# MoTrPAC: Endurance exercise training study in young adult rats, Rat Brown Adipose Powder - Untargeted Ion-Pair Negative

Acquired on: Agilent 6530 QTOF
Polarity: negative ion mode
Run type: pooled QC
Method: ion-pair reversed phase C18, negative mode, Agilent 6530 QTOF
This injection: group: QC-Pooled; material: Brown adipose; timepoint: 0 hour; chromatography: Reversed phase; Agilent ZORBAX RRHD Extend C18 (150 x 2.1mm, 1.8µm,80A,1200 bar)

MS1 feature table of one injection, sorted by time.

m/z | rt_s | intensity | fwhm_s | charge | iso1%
232.975 | 316 | 2.9e3 | 46 | - | -
435.965 | 316 | 2.9e3 | 48 | - | -
312.077 | 317 | 4.4e3 | 11 | - | -
251.974 | 317 | 4.3e3 | 44 | - | -
132.924 | 318 | 3.6e3 | 21 | - | -
331.981 | 318 | 2.5e3 | 48 | - | -
449.918 | 318 | 2.3e3 | 15 | - | -
480.986 | 318 | 2.3e3 | 9 | - | -
415.980 | 319 | 2.9e3 | 20 | - | -
299.006 | 320 | 5.2e3 | 46 | - | -
679.194 | 320 | 3.9e3 | 6 | - | -
201.957 | 320 | 2.5e3 | 26 | - | -
529.925 | 321 | 3.9e3 | 43 | - | -
504.935 | 321 | 2.9e3 | 29 | - | -
415.062 | 321 | 2.8e3 | 8 | - | -
432.984 | 321 | 2.6e3 | 4 | - | -
491.963 | 321 | 2.5e3 | 44 | - | -
189.957 | 322 | 5.1e3 | 51 | - | -
347.946 | 322 | 5.0e3 | 61 | - | -
485.029 | 322 | 3.6e3 | 7 | 1 | 40
462.926 | 322 | 2.4e3 | 56 | - | -
428.017 | 322 | 2.3e3 | 7 | - | -
134.047 | 323 | 6.3e3 | 10 | - | -
372.098 | 323 | 3.4e3 | 12 | - | -
586.937 | 323 | 2.4e3 | 20 | 1 | 57
422.932 | 324 | 3.7e3 | 31 | - | -
544.979 | 325 | 3.9e3 | 7 | - | -
467.035 | 325 | 3.2e3 | 7 | - | -
283.929 | 325 | 2.6e3 | 6 | - | -
323.015 | 325 | 2.5e3 | 5 | - | -
332.974 | 325 | 2.4e3 | 8 | - | -
483.031 | 326 | 6.4e3 | 5 | - | -
247.964 | 326 | 5.9e3 | 7 | - | -
250.973 | 326 | 4.0e3 | 6 | - | -
687.072 | 326 | 3.8e3 | 5 | - | -
429.958 | 326 | 3.8e3 | 4 | - | -
399.029 | 326 | 3.7e3 | 5 | - | -
340.937 | 326 | 3.3e3 | 4 | - | -
293.017 | 326 | 3.3e3 | 9 | - | -
377.048 | 326 | 3.0e3 | 4 | - | -
345.960 | 327 | 4.8e3 | 5 | - | -
481.997 | 327 | 2.5e3 | 6 | - | -
375.017 | 327 | 2.5e3 | 7 | - | -
195.051 | 327 | 2.3e3 | 8 | - | -
217.030 | 327 | 2.3e3 | 4 | - | -
293.048 | 328 | 8.5e3 | 5 | - | -
323.979 | 328 | 7.8e3 | 6 | 1 | 19
326.987 | 328 | 6.8e3 | 5 | 1 | 15
463.022 | 328 | 3.1e3 | 4 | - | -
369.035 | 328 | 3.1e3 | 5 | - | -
353.068 | 328 | 2.4e3 | 6 | - | -
296.976 | 329 | 2.6e3 | 5 | - | -
362.291 | 329 | 2.4e3 | 5 | - | -
483.967 | 329 | 2.2e3 | 4 | - | -
461.987 | 330 | 9.5e3 | 5 | 1 | 20
431.055 | 330 | 7.2e3 | 5 | 1 | 15
335.979 | 330 | 5.2e3 | 5 | - | -
515.056 | 330 | 4.5e3 | 4 | - | -
464.996 | 330 | 2.6e3 | 4 | - | -
627.110 | 330 | 2.5e3 | 5 | - | -
507.043 | 330 | 2.2e3 | 6 | - | -
355.041 | 331 | 1.0e4 | 8 | 1 | 12
1148.086 | 331 | 5.1e3 | 4 | 1 | 50
397.103 | 331 | 4.8e3 | 7 | - | -
431.026 | 331 | 4.5e3 | 7 | - | -
668.990 | 331 | 4.4e3 | 6 | 1 | 33
1170.068 | 331 | 4.0e3 | 4 | 1 | 60
431.976 | 331 | 3.5e3 | 6 | - | -
1155.103 | 331 | 2.7e3 | 4 | - | -
896.022 | 331 | 2.6e3 | 6 | 1 | 55
1173.076 | 331 | 2.4e3 | 4 | 1 | 40
401.047 | 331 | 2.3e3 | 6 | - | -
874.041 | 332 | 1.1e4 | 5 | 1 | 43
1133.122 | 332 | 8.7e3 | 5 | 1 | 38
1139.137 | 332 | 7.0e3 | 5 | 1 | 33
859.077 | 332 | 7.0e3 | 5 | 1 | 23
645.053 | 332 | 6.8e3 | 6 | 1 | 22
747.048 | 332 | 5.2e3 | 5 | - | -
1151.093 | 332 | 4.4e3 | 4 | - | -
865.092 | 332 | 4.3e3 | 6 | 1 | 36
385.971 | 332 | 4.2e3 | 7 | - | -
877.051 | 332 | 3.4e3 | 4 | - | -
370.968 | 332 | 3.2e3 | 7 | - | -
493.089 | 332 | 3.0e3 | 6 | - | -
603.004 | 332 | 2.8e3 | 6 | 1 | 46
767.134 | 332 | 2.3e3 | 4 | - | -
182.013 | 333 | 9.8e3 | 5 | - | -
473.003 | 333 | 8.0e3 | 5 | 1 | 20
445.992 | 333 | 7.9e3 | 7 | - | -
456.059 | 333 | 7.4e3 | 4 | - | -
388.979 | 333 | 5.4e3 | 7 | - | -
478.040 | 333 | 4.5e3 | 4 | - | -
371.006 | 333 | 4.2e3 | 7 | - | -
403.982 | 333 | 3.6e3 | 6 | - | -
752.084 | 333 | 2.9e3 | 4 | - | -
167.997 | 333 | 2.5e3 | 4 | - | -
621.977 | 333 | 2.2e3 | 6 | - | -
442.071 | 334 | 2.4e3 | 5 | - | -
239.034 | 336 | 2.5e3 | 4 | - | -
216.854 | 336 | 2.3e3 | 10 | - | -
544.147 | 336 | 2.2e3 | 6 | - | -
409.068 | 337 | 2.6e3 | 6 | - | -
560.178 | 337 | 2.6e3 | 9 | - | -
365.920 | 338 | 5.6e3 | 14 | 1 | 27
502.972 | 338 | 2.6e3 | 5 | 1 | 34
447.925 | 339 | 2.7e3 | 10 | 1 | 39
118.925 | 340 | 3.3e3 | 16 | - | -
347.946 | 340 | 3.1e3 | 11 | - | -
249.978 | 341 | 7.0e3 | 14 | - | -
99.926 | 341 | 3.7e3 | 15 | - | -
263.994 | 341 | 3.1e3 | 16 | - | -
141.017 | 342 | 7.4e3 | 8 | - | -
343.028 | 342 | 7.2e3 | 6 | - | -
448.113 | 342 | 5.2e3 | 7 | 1 | 13
475.010 | 342 | 5.1e3 | 5 | - | -
464.034 | 342 | 4.4e3 | 6 | - | -
481.955 | 342 | 4.4e3 | 5 | - | -
105.020 | 342 | 3.5e3 | 7 | - | -
436.939 | 342 | 3.2e3 | 5 | - | -
434.996 | 342 | 3.2e3 | 6 | - | -
615.003 | 342 | 2.7e3 | 5 | - | -
483.953 | 342 | 2.5e3 | 5 | - | -
425.030 | 342 | 2.5e3 | 11 | - | -
555.989 | 342 | 2.3e3 | 4 | - | -
556.978 | 342 | 2.3e3 | 6 | - | -
302.066 | 343 | 7.7e3 | 6 | 1 | 21
533.186 | 343 | 7.4e3 | 4 | 1 | 25
366.015 | 343 | 4.5e3 | 4 | 1 | 27
359.014 | 343 | 4.4e3 | 7 | - | -
589.106 | 343 | 4.4e3 | 5 | - | -
521.047 | 343 | 4.2e3 | 6 | 1 | 34
554.985 | 343 | 4.0e3 | 6 | - | -
607.105 | 343 | 3.7e3 | 6 | 1 | 24
397.032 | 343 | 3.6e3 | 6 | - | -
312.096 | 343 | 3.2e3 | 7 | - | -
481.031 | 343 | 3.1e3 | 5 | - | -
124.008 | 343 | 2.9e3 | 5 | - | -
597.031 | 343 | 2.9e3 | 5 | - | -
380.030 | 343 | 2.9e3 | 6 | - | -
639.016 | 343 | 2.2e3 | 5 | - | -
466.040 | 343 | 2.2e3 | 8 | - | -
276.067 | 344 | 8.8e3 | 5 | 1 | 14
299.006 | 344 | 3.2e3 | 13 | - | -
100.934 | 344 | 3.1e3 | 9 | - | -
374.990 | 344 | 2.7e3 | 13 | - | -
217.003 | 345 | 9.7e3 | 13 | - | -
173.004 | 345 | 9.1e3 | 5 | - | -
132.924 | 345 | 6.6e3 | 9 | - | -
553.139 | 345 | 4.5e3 | 4 | - | -
132.032 | 345 | 4.2e3 | 4 | - | -
251.975 | 345 | 3.7e3 | 15 | - | -
508.110 | 345 | 3.1e3 | 4 | - | -
115.921 | 345 | 3.1e3 | 11 | - | -
119.036 | 346 | 3.9e3 | 4 | - | -
211.961 | 346 | 3.1e3 | 4 | - | -
236.972 | 346 | 3.0e3 | 14 | - | -
102.977 | 349 | 1.0e4 | 8 | - | -
1079.939 | 349 | 5.3e3 | 3 | - | -
1062.016 | 349 | 3.1e3 | 5 | - | -
448.114 | 350 | 8.6e3 | 6 | 1 | 24
316.035 | 350 | 7.1e3 | 5 | - | -
298.024 | 350 | 6.7e3 | 7 | - | -
134.895 | 350 | 6.5e3 | 4 | - | -
332.075 | 350 | 5.7e3 | 5 | - | -
483.033 | 350 | 4.0e3 | 6 | - | -
551.138 | 350 | 3.6e3 | 4 | - | -
282.052 | 350 | 3.6e3 | 5 | - | -
136.893 | 350 | 3.1e3 | 4 | - | -
131.930 | 350 | 2.8e3 | 9 | - | -
513.074 | 350 | 2.8e3 | 4 | - | -
554.148 | 350 | 2.4e3 | 4 | - | -
362.292 | 350 | 2.2e3 | 7 | - | -
510.067 | 351 | 8.4e3 | 4 | - | -
272.045 | 351 | 8.2e3 | 5 | - | -
327.046 | 351 | 7.9e3 | 4 | - | -
234.976 | 351 | 6.2e3 | 19 | - | -
484.053 | 351 | 5.8e3 | 4 | - | -
328.036 | 351 | 4.4e3 | 7 | - | -
340.937 | 351 | 4.4e3 | 4 | - | -
332.281 | 351 | 4.0e3 | 4 | - | -
124.008 | 351 | 3.2e3 | 7 | - | -
185.013 | 351 | 3.1e3 | 4 | - | -
515.084 | 351 | 2.7e3 | 4 | - | -
297.954 | 351 | 2.5e3 | 4 | - | -
345.277 | 351 | 2.5e3 | 4 | - | -
102.020 | 351 | 2.5e3 | 5 | - | -
559.076 | 351 | 2.2e3 | 4 | - | -
591.178 | 352 | 3.8e3 | 5 | - | -
296.009 | 353 | 7.3e3 | 7 | - | -
361.993 | 353 | 5.2e3 | 5 | - | -
611.145 | 353 | 4.5e3 | 22 | - | -
173.057 | 353 | 3.9e3 | 3 | - | -
384.252 | 353 | 2.8e3 | 4 | - | -
378.108 | 353 | 2.3e3 | 6 | - | -
443.814 | 354 | 3.6e3 | 8 | - | -
330.872 | 354 | 3.2e3 | 4 | - | -
179.997 | 354 | 3.1e3 | 3 | - | -
759.726 | 354 | 2.7e3 | 4 | - | -
857.702 | 354 | 2.5e3 | 8 | - | -
1017.971 | 355 | 6.7e3 | 10 | 1 | 22
